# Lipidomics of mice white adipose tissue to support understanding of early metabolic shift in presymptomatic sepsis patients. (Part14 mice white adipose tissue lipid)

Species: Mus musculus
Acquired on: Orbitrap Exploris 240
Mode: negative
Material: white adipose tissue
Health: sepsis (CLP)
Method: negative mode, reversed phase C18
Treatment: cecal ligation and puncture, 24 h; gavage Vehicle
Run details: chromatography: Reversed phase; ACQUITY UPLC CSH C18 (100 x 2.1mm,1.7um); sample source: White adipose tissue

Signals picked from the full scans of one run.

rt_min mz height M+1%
11.61 760.327 3.7e5 40
11.61 758.330 3.3e5 49
11.61 768.359 2.3e5 51
11.63 959.442 2.2e5 -
11.64 1402.063 3.0e5 -
11.64 492.109 2.9e5 26
11.64 899.475 2.7e5 35
11.64 798.493 2.4e5 49
11.64 1028.429 1.8e5 -
11.65 836.502 4.5e5 54
11.65 966.457 2.2e5 61
11.65 785.502 1.7e5 44
11.65 832.492 1.6e5 33
11.66 814.508 1.5e5 62
11.67 960.443 2.8e5 50
11.67 845.451 2.8e5 77
11.67 784.489 2.0e5 -
11.67 862.502 1.7e5 48
11.67 421.226 1.6e5 30
11.68 830.486 1.0e6 47
11.68 898.471 5.4e5 -
11.68 1403.066 2.8e5 45
11.68 512.166 2.7e5 30
11.69 502.138 4.5e5 27
11.69 758.486 2.7e5 -
11.69 1424.046 1.6e5 -
11.71 792.554 5.7e5 46
11.73 730.539 8.5e5 42
11.73 229.874 2.9e5 -
11.73 504.135 2.8e5 26
11.74 1025.161 7.9e5 98
11.78 682.299 2.4e5 -
11.78 738.544 2.3e5 47
11.79 215.868 7.0e5 -
11.79 225.897 5.7e5 -
11.79 217.866 4.7e5 -
11.79 1028.160 4.5e5 58
11.79 229.921 4.1e5 -
11.79 231.918 2.5e5 -
11.79 241.946 2.2e5 -
11.79 227.894 1.9e5 -
11.84 219.845 9.7e5 -
11.86 221.842 6.7e5 -
11.86 882.622 5.7e5 56
11.87 257.819 2.4e5 -
11.89 255.822 2.3e5 -
11.89 880.501 1.9e5 57
11.91 818.531 3.2e5 47
11.91 734.330 2.0e5 44
11.93 207.837 6.1e5 -
11.96 803.628 3.3e5 51
11.99 727.547 5.3e5 -
12.00 829.643 3.7e5 50
12.03 726.544 1.2e6 -
12.03 776.559 4.3e5 54
12.03 764.559 3.5e5 -
12.04 966.195 4.4e5 -
12.04 780.554 2.4e5 50
12.05 968.193 2.8e5 -
12.06 1028.190 2.5e5 102
12.06 770.328 1.8e5 47
12.06 1001.171 1.7e5 84
12.06 708.314 1.6e5 -
12.07 965.195 5.0e5 -
12.07 893.155 3.5e5 -
12.07 1079.188 3.5e5 86
12.07 894.156 3.2e5 86
12.07 1003.170 2.0e5 71
12.07 875.144 1.5e5 80
12.08 967.194 4.2e5 -
12.08 765.563 1.6e5 30
12.08 969.190 1.5e5 47
12.09 806.591 1.1e6 49
12.13 686.292 1.6e5 37
12.13 611.470 1.5e5 -
12.16 682.298 5.3e5 38
12.16 692.327 2.2e5 41
12.17 288.936 2.1e5 14
12.21 1025.161 7.5e5 95
12.44 299.002 3.2e5 -
12.45 493.242 3.7e5 -
12.47 823.581 2.5e5 -
12.48 855.659 8.9e5 56
12.48 1031.555 2.5e5 -
12.48 916.568 2.1e5 75
12.49 962.564 7.6e5 57
12.49 859.657 5.6e5 58
12.49 1098.540 2.0e5 -
12.49 1023.533 1.9e5 67
12.49 207.976 1.9e5 -
12.49 1037.582 1.7e5 53
12.50 822.578 5.5e5 -
12.50 1066.184 4.2e5 59
12.50 849.595 2.3e5 -
12.50 1091.521 1.6e5 -
12.51 1026.162 7.5e5 91
12.51 221.025 6.2e5 -
12.51 1030.551 4.4e5 -
12.51 968.580 4.0e5 51
12.51 884.568 2.7e5 -
12.51 890.563 2.1e5 -
12.51 1092.523 2.0e5 47
12.52 1035.230 8.7e5 91
12.52 824.577 2.2e5 -
12.53 1054.155 9.9e5 89
12.53 1025.161 7.1e5 -
12.53 1064.185 5.7e5 85
12.54 1044.126 6.2e5 94
12.54 1036.095 1.7e5 64
12.54 1160.510 1.6e5 47
12.55 1056.154 1.1e6 63
12.56 1046.124 8.2e5 71
12.56 1049.123 2.5e5 57
12.61 341.049 1.7e5 -
12.63 764.559 1.7e5 51
12.66 858.622 4.3e5 -
12.71 1102.087 4.0e5 66
12.71 1100.089 3.3e5 99
12.71 1110.117 2.1e5 109
12.71 352.853 1.8e5 -
12.72 261.892 3.1e5 -
12.73 1079.187 6.5e5 99
12.73 1001.171 4.8e5 92
12.73 1028.193 4.6e5 -
12.73 1030.191 3.3e5 60
12.73 894.156 3.1e5 -
12.73 895.154 3.0e5 62
12.74 1003.170 5.8e5 65
12.75 970.192 3.1e5 36
12.76 1029.194 3.7e5 -
12.76 893.155 3.6e5 -
12.76 255.822 2.4e5 -
12.76 862.557 2.0e5 55
12.76 684.314 1.9e5 42
12.77 257.819 2.3e5 -
12.78 714.544 7.2e5 47
12.82 205.840 5.7e5 -
12.84 219.892 1.6e5 -
12.86 610.541 2.1e5 48
12.91 209.834 2.2e5 -
13.00 1102.087 4.7e5 63
13.00 1100.089 3.5e5 101
13.00 1110.117 3.1e5 104
13.01 1001.171 4.3e5 92
13.03 1028.191 6.4e5 96
13.03 885.672 2.0e5 66
13.03 1092.058 1.7e5 80
13.04 1079.187 8.2e5 89
13.04 1003.170 5.2e5 68
13.04 372.901 1.8e5 -
13.04 696.314 1.5e5 -
13.05 263.889 2.1e5 -
13.05 804.106 1.9e5 -
13.05 718.539 1.7e5 44
13.06 746.329 3.0e5 51
13.06 682.599 1.9e5 51
13.06 1062.138 1.7e5 -
13.08 726.544 1.5e5 -
13.09 708.614 2.6e5 48
13.09 640.552 1.8e5 48
13.10 1118.209 4.0e5 55
13.10 666.568 1.6e5 51
13.11 492.109 3.2e5 -
13.11 494.106 2.9e5 -
13.11 714.581 2.4e5 67
13.12 724.609 5.3e5 50
13.12 310.931 1.8e5 -
13.13 593.122 1.1e6 51
13.13 1235.143 1.9e5 103
13.13 683.172 1.5e5 58
13.15 776.559 3.7e5 -
13.15 1088.136 1.7e5 -
13.16 1216.104 5.5e5 -
13.17 1125.267 9.3e5 101
13.17 1194.156 6.2e5 58
13.17 1248.169 4.8e5 70
13.17 800.625 3.8e5 52
13.17 1237.145 3.2e5 -
13.18 942.500 7.4e5 74
13.18 829.529 5.6e5 32
13.18 1211.263 4.0e5 87
13.18 1153.193 3.7e5 -
13.18 1214.103 3.1e5 80
13.18 1143.155 2.5e5 -
13.19 1490.117 6.8e5 80
13.19 203.074 6.6e5 -
13.19 201.071 5.1e5 -
13.19 948.517 4.7e5 -
13.19 1226.151 3.3e5 -
13.19 890.482 3.0e5 -
13.19 227.494 2.8e5 -
13.19 1004.471 2.6e5 -
13.19 299.044 2.5e5 -
13.19 1231.202 2.3e5 -
13.19 935.478 2.1e5 -
13.20 880.529 1.1e6 42
13.20 1030.155 1.1e6 -
13.20 802.513 6.9e5 54
13.20 1240.140 6.2e5 72
13.20 858.622 5.2e5 51
13.20 1139.154 5.2e5 84
13.20 1217.103 4.9e5 94
13.20 842.522 4.4e5 -
13.20 339.199 4.4e5 -
13.20 1238.142 4.3e5 113
13.20 1010.486 4.0e5 56
13.20 1228.150 3.8e5 -
13.20 828.516 3.7e5 -
13.20 858.539 3.5e5 -
13.20 298.047 3.0e5 -
13.20 953.122 2.9e5 -
13.20 726.622 2.2e5 -
13.20 1187.165 2.1e5 -
13.21 803.105 1.2e6 56
13.21 1002.172 6.0e5 84
13.21 1001.170 5.3e5 -
13.21 1063.138 2.6e5 -
13.21 870.502 2.6e5 -
13.22 1085.219 8.6e5 105
13.22 1003.469 3.3e5 -
13.22 842.589 2.9e5 -
13.23 770.570 1.0e6 48
13.23 1154.198 2.7e5 101
13.23 764.559 2.2e5 -
13.23 1011.136 1.8e5 -
13.24 1381.855 3.4e5 84
13.24 708.614 1.9e5 -
13.24 229.874 1.8e5 -
13.25 257.819 1.9e5 -
13.26 760.570 4.9e5 49
13.26 493.242 3.8e5 -
13.26 512.166 2.1e5 -
13.27 794.570 7.7e5 50
13.27 682.554 7.4e5 47
13.27 820.585 5.3e5 65
13.27 817.646 5.2e5 55
13.27 494.106 4.7e5 -
13.27 709.574 3.8e5 44
13.27 911.650 3.2e5 49
13.27 1224.181 2.2e5 -
13.27 377.273 2.1e5 -
13.27 842.632 1.9e5 -
13.27 910.653 1.7e5 -
13.27 790.595 1.7e5 50
13.27 750.625 1.7e5 -
13.27 255.822 1.6e5 -
13.27 862.558 1.6e5 -
13.27 861.669 1.6e5 -
13.27 646.577 1.6e5 -
13.27 920.644 1.6e5 -
13.29 1161.218 8.9e5 113
13.29 852.656 7.5e5 65
13.29 857.674 3.5e5 82
13.29 1222.185 2.6e5 -
13.29 1293.169 1.5e5 72
13.30 794.374 7.6e5 49
13.30 950.165 4.4e5 91
13.30 785.478 4.3e5 54
13.30 949.164 4.0e5 -
13.30 713.517 4.0e5 47
13.30 1039.214 2.1e5 68
13.30 659.481 1.7e5 -
13.30 1317.276 1.6e5 93
13.31 248.960 6.4e5 -
13.31 310.931 2.4e5 -
13.31 440.889 2.0e5 -
13.31 781.506 1.7e5 -
13.31 508.876 1.5e5 -
13.32 219.845 5.1e5 -
13.32 492.109 4.8e5 36
13.32 760.345 3.8e5 -
13.32 221.842 3.2e5 -
13.32 207.837 3.0e5 -
13.32 205.840 2.9e5 -
13.32 762.343 2.8e5 50
13.32 215.868 2.2e5 -
13.32 740.559 2.1e5 57
13.32 616.224 1.9e5 40
13.32 496.103 1.7e5 -
13.34 816.612 3.1e5 -
13.35 896.637 3.7e5 56
13.35 906.634 1.6e5 -
13.36 609.557 1.2e6 41
13.36 863.641 8.0e5 60
13.36 626.547 5.4e5 41
13.36 612.557 5.1e5 42
13.36 890.659 3.8e5 67
13.36 931.629 3.3e5 86
13.36 680.544 2.9e5 -
13.36 599.529 2.8e5 54
13.36 958.643 2.5e5 67
13.36 602.529 2.1e5 -
13.36 1098.203 2.1e5 -
13.36 817.158 1.9e5 -
13.36 1139.601 1.9e5 65
13.36 999.614 1.6e5 -
13.37 1009.644 7.9e5 48
13.37 1003.628 5.5e5 57
13.37 1071.615 3.3e5 63
13.37 972.586 2.9e5 70
13.37 1062.138 2.4e5 -
13.37 1236.145 2.3e5 -
13.37 914.609 2.2e5 -
13.37 925.632 2.2e5 -
13.37 792.610 2.2e5 55
13.37 786.586 2.0e5 -
13.37 957.633 1.9e5 -
13.38 1161.219 8.1e5 115
13.38 1121.205 4.6e5 34
13.38 718.599 3.8e5 50
13.38 256.955 3.2e5 -
13.38 210.950 3.0e5 -
13.38 938.610 2.7e5 120
13.38 1077.632 2.4e5 77
13.38 1235.143 1.8e5 -
13.38 492.362 1.7e5 -
13.39 726.625 8.2e5 41
13.39 953.125 3.6e5 -
13.39 1223.183 3.4e5 -
13.39 716.597 3.2e5 -
13.39 1153.189 2.9e5 -
13.39 1221.186 2.7e5 -
13.39 231.932 2.0e5 -
13.39 1238.149 2.0e5 -
13.39 743.616 1.8e5 -
13.39 494.244 1.6e5 -
13.40 935.111 1.2e6 74
13.40 1139.153 7.1e5 105
13.40 802.575 7.0e5 65
13.40 1229.206 5.5e5 112
13.40 794.612 5.0e5 35
13.40 954.127 3.9e5 60
13.40 1063.136 3.4e5 73
13.40 654.567 3.0e5 -
13.40 915.642 2.9e5 83
13.40 1061.139 2.8e5 -
13.40 1151.188 2.3e5 78
13.40 644.539 2.1e5 -
13.40 1091.156 1.8e5 62
13.40 1181.190 1.8e5 -
13.42 681.525 1.2e6 52
13.42 846.563 3.6e5 44
13.42 207.976 1.7e5 -
13.43 1020.221 4.6e5 92
13.43 743.139 3.9e5 -
13.43 1019.223 3.5e5 -
13.43 744.140 3.2e5 -
13.43 1290.171 3.0e5 70
13.43 808.586 2.2e5 -
13.43 957.230 1.9e5 -
13.44 995.260 7.9e5 90
13.44 786.361 2.8e5 55
13.44 681.473 2.2e5 -
13.45 684.314 8.7e5 38
13.45 700.588 3.6e5 -
13.45 688.308 2.6e5 30
13.45 613.486 1.9e5 -
13.45 766.577 1.7e5 -
13.45 696.341 1.6e5 -
13.45 759.573 1.6e5 -
13.46 708.614 9.0e5 51
13.46 899.686 6.6e5 57
13.46 818.628 6.5e5 57
13.46 672.570 6.3e5 49
13.46 890.639 5.5e5 61
13.46 699.586 4.6e5 -
13.46 776.602 4.3e5 44
13.46 751.588 2.7e5 -
13.46 725.605 2.2e5 -
13.48 702.544 1.1e6 47
13.48 1032.190 4.6e5 74
13.48 1110.117 3.3e5 -
13.48 1037.195 2.9e5 63
13.48 1112.118 2.7e5 -
13.48 1102.088 2.5e5 110
13.48 624.557 2.1e5 -
13.48 1041.195 1.8e5 -
13.48 1100.091 1.8e5 -
13.48 1024.177 1.7e5 -
13.48 618.221 1.7e5 -
13.48 770.529 1.6e5 -
13.49 922.152 3.8e5 -
13.49 1155.189 2.5e5 -
13.49 263.889 1.9e5 -
13.49 936.203 1.6e5 -
13.49 576.863 1.5e5 -
13.50 696.614 5.3e5 56
13.50 839.661 4.0e5 82
13.50 686.586 4.0e5 46
13.50 1101.181 3.7e5 91
13.50 785.618 2.9e5 -
13.50 1009.128 2.6e5 93
13.50 713.607 2.5e5 -
13.50 1087.212 2.5e5 -
13.50 316.948 1.8e5 -
13.50 730.599 1.5e5 -
13.51 608.561 5.3e5 -
13.51 738.625 4.3e5 56
13.51 378.918 3.6e5 -
13.51 780.588 3.6e5 43
